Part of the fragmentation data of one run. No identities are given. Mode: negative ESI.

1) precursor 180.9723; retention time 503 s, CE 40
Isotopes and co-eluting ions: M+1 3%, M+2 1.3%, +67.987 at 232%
-----
112.9845   100%
-----

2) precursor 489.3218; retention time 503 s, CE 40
-----
71.0454   9%
120.9623   25%
148.9564   83%
216.9466   21%
284.9315   50%
300.9909   100%
-----

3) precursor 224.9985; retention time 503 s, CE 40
-----
74.9897   8%
89.0232   14%
150.9894   5%
157.0113   8%
176.9979   4%
204.9893   14%
208.9760   100%
-----

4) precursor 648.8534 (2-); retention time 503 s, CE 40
-----
107.9797   24%
117.6332   21%
121.0919   25%
175.2853   21%
184.5143   24%
199.9990   21%
301.0072   100%
309.1759   32%
321.3341   21%
353.0786   24%
497.0746   26%
711.3037   32%
722.9821   29%
-----

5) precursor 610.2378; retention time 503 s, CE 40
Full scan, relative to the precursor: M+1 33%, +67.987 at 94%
-----
54.0492   53%
74.9115   50%
80.9829   47%
101.8775   52%
180.1374   59%
204.0258   55%
300.9816   100%
-----

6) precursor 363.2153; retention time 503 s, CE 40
-----
102.9881   5%
114.9874   15%
130.9826   57%
158.9777   100%
171.1022   18%
215.8864   27%
226.9660   47%
277.2170   24%
283.0036   4%
295.2281   79%
301.0085   4%
302.9897   7%
317.2117   5%
322.9953   5%
363.2154   82%
-----

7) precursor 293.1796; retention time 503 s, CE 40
-----
89.0233   53%
96.9590   66%
112.9855   4%
157.0110   37%
159.0849   4%
178.9933   5%
214.8173   43%
223.0013   4%
252.9916   7%
272.9980   10%
293.1832   100%
-----

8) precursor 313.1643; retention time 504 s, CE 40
-----
91.0216   5%
140.9954   2%
146.9609   4%
148.9662   4%
174.9574   6%
176.9611   6%
178.9936   3%
183.0126   2%
184.0170   3%
185.0062   27%
188.9988   2%
216.9910   3%
251.2387   9%
252.9912   4%
264.9883   2%
272.9975   4%
292.9862   3%
295.2267   14%
300.9795   10%
313.1676   100%
-----

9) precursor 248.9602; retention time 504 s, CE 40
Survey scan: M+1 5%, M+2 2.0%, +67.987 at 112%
-----
112.9844   100%
-----

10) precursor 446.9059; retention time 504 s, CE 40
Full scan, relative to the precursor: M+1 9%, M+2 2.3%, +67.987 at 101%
-----
146.9602   48%
174.9553   100%
208.9758   4%
225.0075   9%
242.9433   48%
300.9911   6%
310.9300   6%
311.1689   6%
-----

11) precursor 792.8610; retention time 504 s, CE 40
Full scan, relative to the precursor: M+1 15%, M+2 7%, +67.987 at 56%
-----
169.1990   17%
300.9657   41%
301.0078   100%
355.2060   22%
709.7013   40%
-----

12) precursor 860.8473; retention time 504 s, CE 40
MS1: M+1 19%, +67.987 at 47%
-----
300.9719   100%
301.0114   99%
303.2787   41%
663.5684   45%
-----

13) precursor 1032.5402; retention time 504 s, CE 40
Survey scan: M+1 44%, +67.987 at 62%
-----
112.9852   21%
291.8105   19%
300.9658   34%
301.0079   100%
690.3547   24%
709.7042   34%
735.8444   22%
931.5404   21%
-----

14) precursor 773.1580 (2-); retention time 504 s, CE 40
-----
112.3989   34%
221.6693   69%
221.6905   45%
226.0233   28%
279.2329   64%
280.2363   61%
281.2391   51%
300.9824   100%
362.6019   30%
856.0842   32%
1377.9287   38%
-----

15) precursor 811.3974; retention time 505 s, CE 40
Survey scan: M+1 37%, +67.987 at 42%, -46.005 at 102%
-----
203.1605   22%
216.9701   19%
218.0142   100%
300.9838   46%
-----

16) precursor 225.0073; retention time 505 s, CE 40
-----
74.9896   9%
89.0233   18%
150.9889   3%
157.0105   8%
179.0565   4%
204.9892   15%
208.9759   74%
213.9198   14%
213.9461   13%
225.0093   100%
-----

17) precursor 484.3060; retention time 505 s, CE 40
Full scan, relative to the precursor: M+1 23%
-----
159.1716   12%
189.0205   13%
301.0041   58%
312.2908   100%
-----

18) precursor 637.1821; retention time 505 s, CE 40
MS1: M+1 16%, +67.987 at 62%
-----
112.9860   23%
125.1451   17%
159.1244   20%
300.9785   100%
511.3425   16%
-----

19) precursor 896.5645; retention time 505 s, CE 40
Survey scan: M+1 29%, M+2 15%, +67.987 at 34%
-----
112.9855   26%
130.0094   18%
300.9952   100%
492.2766   20%
-----

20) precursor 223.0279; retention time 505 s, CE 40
-----
74.9896   9%
93.0003   2%
116.9961   1%
149.0087   8%
150.9899   1%
154.9951   1%
182.9868   1%
202.9953   1%
206.9967   4%
213.7999   1%
213.8268   2%
223.0280   100%
-----

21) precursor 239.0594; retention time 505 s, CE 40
-----
74.9896   6%
91.0209   7%
102.9557   23%
223.0281   100%
-----

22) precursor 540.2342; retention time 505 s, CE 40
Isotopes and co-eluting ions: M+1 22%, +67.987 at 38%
-----
78.9579   68%
96.9687   5%
152.9950   100%
157.1991   5%
192.9890   7%
204.8002   5%
262.0119   9%
280.0226   9%
300.9962   9%
313.7899   5%
353.4039   5%
453.2061   9%
480.3174   6%
540.2344   96%
-----

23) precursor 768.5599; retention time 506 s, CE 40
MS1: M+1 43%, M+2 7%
-----
78.9579   19%
168.0434   5%
255.2347   7%
277.2202   4%
279.2003   5%
279.2328   97%
280.2361   5%
281.2488   100%
300.9917   25%
768.5636   5%
-----

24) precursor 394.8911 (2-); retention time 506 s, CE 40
-----
62.4718   10%
66.4406   5%
76.8143   5%
102.9477   75%
112.9847   8%
146.9375   100%
190.9276   92%
258.9189   23%
300.9664   11%
301.0085   23%
314.9970   6%
354.9885   7%
497.9366   7%
688.2081   7%
711.3451   8%
722.5046   7%
-----

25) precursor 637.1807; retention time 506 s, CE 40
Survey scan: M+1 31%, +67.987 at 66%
-----
57.2856   29%
62.4824   57%
145.8400   27%
151.2661   28%
218.6612   32%
300.9716   100%
301.0136   52%
-----

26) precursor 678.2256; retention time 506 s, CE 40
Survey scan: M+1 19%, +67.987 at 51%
-----
79.0814   32%
271.2581   31%
300.9901   100%
571.9742   37%
-----

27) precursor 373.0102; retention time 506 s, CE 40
-----
146.9603   70%
160.8623   11%
174.9554   100%
208.9785   21%
214.9537   18%
214.9904   56%
215.0276   11%
215.0680   15%
225.0089   28%
228.9910   20%
236.9511   25%
248.9976   11%
264.9923   21%
300.9703   11%
301.0125   14%
304.9120   75%
352.9894   22%
357.0158   77%
-----

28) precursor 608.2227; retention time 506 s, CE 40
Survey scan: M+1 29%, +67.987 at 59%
-----
78.9586   59%
94.8733   18%
152.9949   95%
208.9136   18%
301.0022   100%
484.0541   18%
540.2443   75%
578.7733   18%
-----

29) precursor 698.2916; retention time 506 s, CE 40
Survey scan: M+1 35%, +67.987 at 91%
-----
64.9944   14%
92.0369   14%
263.8781   14%
300.9823   100%
312.0619   16%
331.3993   16%
517.4839   14%
586.7837   15%
-----

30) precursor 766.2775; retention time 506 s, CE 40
-----
279.2372   46%
300.9643   61%
301.0087   100%
347.9503   23%
524.8792   21%
552.9501   22%
710.3107   46%
-----

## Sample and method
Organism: Triticum aestivum
MS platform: Thermo Q Exactive HF-X Orbitrap
Extract: 80% methanol
Method: negative polarity, C18
Material: grain
Strain: Zhengmai 7698
Run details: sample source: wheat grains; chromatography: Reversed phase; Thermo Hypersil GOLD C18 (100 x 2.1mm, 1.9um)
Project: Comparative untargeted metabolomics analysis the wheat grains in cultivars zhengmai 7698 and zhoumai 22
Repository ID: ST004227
